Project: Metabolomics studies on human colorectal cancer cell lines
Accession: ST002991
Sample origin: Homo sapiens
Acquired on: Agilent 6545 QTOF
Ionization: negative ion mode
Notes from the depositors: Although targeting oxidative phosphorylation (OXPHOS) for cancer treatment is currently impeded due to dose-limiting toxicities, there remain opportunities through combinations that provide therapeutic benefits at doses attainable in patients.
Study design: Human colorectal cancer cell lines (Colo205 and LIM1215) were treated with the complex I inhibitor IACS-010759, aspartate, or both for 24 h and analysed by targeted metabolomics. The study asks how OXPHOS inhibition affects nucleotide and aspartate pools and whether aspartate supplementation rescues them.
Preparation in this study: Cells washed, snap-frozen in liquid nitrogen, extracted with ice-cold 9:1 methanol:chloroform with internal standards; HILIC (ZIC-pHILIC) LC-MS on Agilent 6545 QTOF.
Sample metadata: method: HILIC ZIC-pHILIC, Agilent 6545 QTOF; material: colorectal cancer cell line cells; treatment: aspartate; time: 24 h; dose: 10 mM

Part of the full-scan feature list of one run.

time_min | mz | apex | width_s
28.99 | 310.903 | 8.2e3 | 9
28.99 | 339.220 | 7.5e3 | 89
28.99 | 137.954 | 5.9e3 | 18
28.99 | 251.049 | 5.4e3 | 25
28.99 | 166.054 | 5.1e3 | 220
28.99 | 364.891 | 4.7e3 | 23
28.99 | 485.157 | 4.2e3 | 41
28.99 | 162.956 | 3.8e3 | 13
28.99 | 397.886 | 3.6e3 | 5
28.99 | 355.078 | 3.4e3 | 70
28.99 | 253.527 | 3.1e3 | 10
28.99 | 233.039 | 2.9e3 | 26
28.99 | 471.115 | 2.9e3 | 18
28.99 | 398.885 | 2.7e3 | 5
28.99 | 276.065 | 2.5e3 | 11
29.00 | 292.911 | 8.2e3 | 7
29.00 | 335.037 | 4.4e3 | 19
29.00 | 439.897 | 4.0e3 | 7
29.00 | 338.916 | 3.6e3 | 11
29.00 | 426.082 | 3.1e3 | 15
29.00 | 294.888 | 2.7e3 | 5
29.00 | 543.584 | 2.5e3 | 14
29.00 | 456.855 | 2.5e3 | 3
29.01 | 436.109 | 9.3e3 | 12
29.01 | 332.902 | 4.4e3 | 22
29.01 | 310.922 | 3.7e3 | 5
29.02 | 328.944 | 2.6e3 | 14
29.02 | 209.009 | 2.5e3 | 58
29.04 | 165.036 | 6.4e3 | 96
29.04 | 494.992 | 4.1e3 | 7
29.07 | 247.459 | 5.7e3 | 3
29.07 | 669.108 | 2.4e3 | 8
29.08 | 281.000 | 3.4e3 | 5
29.09 | 326.050 | 3.0e3 | 7
29.09 | 209.028 | 2.6e3 | 9
29.14 | 268.993 | 4.3e3 | 32
29.15 | 235.007 | 3.2e3 | 30
29.17 | 265.151 | 3.2e3 | 5
29.20 | 444.994 | 4.4e3 | 24
29.24 | 281.003 | 4.5e3 | 16
29.24 | 394.998 | 4.1e3 | 9
29.26 | 165.019 | 8.9e3 | 97
29.26 | 418.098 | 5.2e3 | 8
29.26 | 376.030 | 4.1e3 | 45
29.27 | 257.927 | 3.6e3 | 13
29.27 | 347.125 | 3.0e3 | 18
29.27 | 265.166 | 2.7e3 | 6
29.27 | 93.034 | 2.3e3 | 5
29.28 | 331.001 | 3.9e3 | 12
29.28 | 484.902 | 3.4e3 | 12
29.28 | 254.001 | 3.3e3 | 39
29.28 | 617.161 | 2.7e3 | 11
29.29 | 344.061 | 5.5e3 | 40
29.29 | 292.911 | 3.7e3 | 11
29.29 | 376.033 | 3.0e3 | 9
29.29 | 283.283 | 3.0e3 | 28
29.29 | 442.868 | 2.8e3 | 16
29.29 | 267.161 | 2.7e3 | 7
29.29 | 486.134 | 2.7e3 | 20
29.29 | 259.920 | 2.6e3 | 14
29.29 | 288.949 | 2.5e3 | 10
29.30 | 254.017 | 3.5e3 | 11
29.30 | 500.150 | 2.7e3 | 23
29.30 | 472.966 | 2.6e3 | 6
29.30 | 635.106 | 2.5e3 | 7
29.30 | 626.112 | 2.5e3 | 21
29.30 | 391.114 | 2.5e3 | 14
29.30 | 189.048 | 2.4e3 | 5
29.32 | 345.043 | 2.6e3 | 28
29.33 | 250.978 | 4.8e3 | 37
29.33 | 326.050 | 3.0e3 | 11
29.34 | 535.080 | 2.8e3 | 6
29.34 | 373.104 | 2.5e3 | 7
29.36 | 328.924 | 5.5e3 | 76
29.36 | 472.943 | 4.6e3 | 28
29.36 | 189.032 | 4.5e3 | 39
29.36 | 347.125 | 3.8e3 | 69
29.36 | 310.907 | 2.8e3 | 12
29.37 | 135.945 | 9.5e3 | 11
29.37 | 518.849 | 6.5e3 | 11
29.37 | 135.960 | 5.1e3 | 14
29.37 | 500.838 | 3.9e3 | 14
29.37 | 426.078 | 3.5e3 | 19
29.37 | 343.057 | 3.5e3 | 47
29.37 | 726.106 | 3.1e3 | 45
29.37 | 517.852 | 3.0e3 | 10
29.37 | 328.944 | 2.8e3 | 72
29.37 | 342.046 | 2.7e3 | 27
29.37 | 380.927 | 2.6e3 | 24
29.37 | 854.165 | 2.5e3 | 39
29.38 | 396.864 | 1.1e4 | 10
29.38 | 344.041 | 9.6e3 | 101
29.38 | 164.051 | 9.6e3 | 100
29.38 | 233.020 | 7.1e3 | 27
29.38 | 335.901 | 7.0e3 | 11
29.38 | 121.029 | 6.8e3 | 96
29.38 | 292.891 | 6.5e3 | 9
29.38 | 397.083 | 5.9e3 | 27
29.38 | 414.875 | 5.2e3 | 5
29.38 | 474.841 | 5.0e3 | 10
29.38 | 440.893 | 5.0e3 | 14
29.38 | 265.148 | 4.4e3 | 81
29.38 | 338.898 | 3.9e3 | 11
29.38 | 398.064 | 3.0e3 | 53
29.38 | 395.867 | 3.0e3 | 9
29.38 | 335.058 | 2.9e3 | 13
29.38 | 669.111 | 2.9e3 | 29
29.38 | 173.958 | 2.9e3 | 9
29.38 | 525.572 | 2.8e3 | 8
29.38 | 326.207 | 2.8e3 | 51
29.38 | 471.116 | 2.6e3 | 25
29.38 | 534.578 | 2.6e3 | 16
29.38 | 622.820 | 2.5e3 | 9
29.38 | 265.166 | 2.5e3 | 5
29.38 | 388.890 | 2.5e3 | 13
29.39 | 208.042 | 6.6e3 | 98
29.39 | 396.886 | 4.6e3 | 11
29.39 | 439.898 | 3.1e3 | 14
29.39 | 209.028 | 3.1e3 | 14
29.39 | 617.101 | 2.6e3 | 34
29.39 | 189.048 | 2.4e3 | 8
29.41 | 416.111 | 2.7e3 | 18
29.41 | 594.987 | 2.6e3 | 5
29.42 | 437.089 | 4.2e3 | 103
29.44 | 240.014 | 2.4e3 | 47
29.47 | 444.994 | 5.1e3 | 7
29.47 | 338.904 | 2.3e3 | 5
29.48 | 247.452 | 8.0e3 | 8
29.55 | 254.020 | 3.9e3 | 8
29.55 | 419.080 | 2.7e3 | 23
29.56 | 283.283 | 3.8e3 | 18
29.56 | 345.043 | 2.3e3 | 25
29.57 | 594.989 | 3.1e3 | 3
29.57 | 265.167 | 2.4e3 | 10
29.57 | 451.101 | 2.4e3 | 12
29.59 | 436.110 | 7.9e3 | 23
29.62 | 608.103 | 2.8e3 | 10
29.63 | 545.969 | 2.5e3 | 63
29.64 | 247.459 | 7.4e3 | 32
29.64 | 527.068 | 4.1e3 | 11
29.64 | 254.014 | 3.0e3 | 4
29.65 | 594.962 | 7.7e3 | 116
29.65 | 198.971 | 3.9e3 | 8
29.65 | 257.925 | 2.8e3 | 19
29.65 | 517.066 | 2.4e3 | 26
29.66 | 604.114 | 7.6e3 | 83
29.66 | 344.062 | 3.7e3 | 3
29.66 | 717.102 | 3.3e3 | 49
29.68 | 744.953 | 5.3e3 | 134
29.68 | 438.989 | 2.4e3 | 20
29.69 | 787.182 | 6.5e3 | 74
29.69 | 397.084 | 4.5e3 | 47
29.70 | 331.001 | 6.8e3 | 28
29.70 | 250.975 | 4.3e3 | 3
29.71 | 388.990 | 2.8e3 | 17
29.72 | 434.123 | 4.6e3 | 5
29.73 | 694.957 | 4.7e3 | 135
29.74 | 494.993 | 8.6e3 | 16
29.75 | 308.150 | 2.6e3 | 57
29.77 | 604.142 | 4.0e3 | 5
29.77 | 265.152 | 3.2e3 | 5
29.77 | 295.002 | 2.6e3 | 28
29.80 | 344.062 | 4.0e3 | 20
29.81 | 444.996 | 7.3e3 | 7
29.82 | 326.054 | 3.5e3 | 5
29.82 | 635.075 | 2.8e3 | 20
29.83 | 250.978 | 4.3e3 | 7
29.85 | 191.018 | 3.2e3 | 70
29.87 | 254.001 | 3.2e3 | 9
29.90 | 293.197 | 2.9e3 | 27
29.91 | 312.192 | 2.6e3 | 12
29.94 | 526.064 | 8.1e3 | 3
29.94 | 634.101 | 3.1e3 | 5
29.94 | 224.020 | 2.9e3 | 104
29.94 | 617.100 | 2.4e3 | 4
29.95 | 146.039 | 5.8e3 | 130
29.96 | 331.001 | 6.3e3 | 3
29.97 | 264.161 | 2.4e3 | 26
29.97 | 451.103 | 2.4e3 | 12
29.99 | 240.014 | 2.7e3 | 52
29.99 | 379.908 | 2.7e3 | 17
30.00 | 416.111 | 3.6e3 | 9
30.03 | 644.988 | 2.6e3 | 8
30.04 | 1170.975 | 1.1e4 | 133
30.04 | 329.092 | 5.7e3 | 58
30.04 | 438.989 | 2.5e3 | 17
30.06 | 342.047 | 3.2e3 | 10
30.07 | 394.998 | 8.4e3 | 43
30.07 | 444.996 | 7.3e3 | 14
30.07 | 326.050 | 4.0e3 | 41
30.09 | 605.109 | 4.8e3 | 67
30.09 | 234.955 | 3.3e3 | 24
30.09 | 254.001 | 2.9e3 | 9
30.10 | 440.896 | 2.6e3 | 5
30.13 | 268.993 | 5.2e3 | 89
30.13 | 269.012 | 4.0e3 | 120
30.13 | 495.972 | 2.5e3 | 56
30.14 | 265.167 | 2.5e3 | 7
30.14 | 284.267 | 2.5e3 | 67
30.14 | 517.063 | 2.5e3 | 11
